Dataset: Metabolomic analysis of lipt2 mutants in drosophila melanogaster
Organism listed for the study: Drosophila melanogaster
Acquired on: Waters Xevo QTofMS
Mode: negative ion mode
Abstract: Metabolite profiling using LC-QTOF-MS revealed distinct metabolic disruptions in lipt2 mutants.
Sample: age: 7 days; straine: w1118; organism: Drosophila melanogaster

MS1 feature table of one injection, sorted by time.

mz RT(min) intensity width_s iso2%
92.925 9.92 1.0e1 6 -
184.062 9.92 7.2e0 6 -
120.930 9.92 6.2e0 11 -
182.984 9.94 2.7e1 6 -
117.057 9.94 3.0e0 3 -
306.076 9.95 9.6e0 4 -
201.106 9.95 4.1e0 4 -
72.942 9.96 2.8e1 6 -
132.941 9.96 2.6e1 5 -
304.068 9.96 2.0e1 3 -
202.091 9.96 1.3e1 10 -
115.073 9.96 1.1e1 9 -
450.917 9.96 4.1e0 4 -
200.096 9.97 1.8e1 13 -
592.132 9.97 1.0e1 5 -
188.093 9.97 7.1e0 3 -
96.964 9.97 6.1e0 9 -
134.893 9.97 6.0e0 7 -
186.077 9.99 3.0e0 4 -
172.104 10.00 3.0e0 7 -
136.889 10.00 3.0e0 6 -
87.043 10.01 1.3e1 9 -
130.948 10.01 1.2e1 4 -
219.043 10.01 7.1e0 8 -
157.996 10.02 2.3e1 8 -
102.958 10.02 1.2e1 20 -
118.968 10.02 9.1e0 8 -
119.033 10.03 2.6e1 14 -
161.082 10.03 8.1e0 10 -
91.000 10.03 3.1e0 8 -
73.031 10.03 3.0e0 2 -
137.031 10.05 3.6e0 6 -
134.943 10.06 1.7e1 12 -
100.934 10.06 1.4e1 9 -
74.941 10.06 7.1e0 9 -
61.018 10.06 4.1e0 4 -
101.065 10.06 4.1e0 6 -
143.099 10.06 3.0e0 8 -
181.067 10.07 2.6e1 9 -
60.016 10.07 1.0e1 21 -
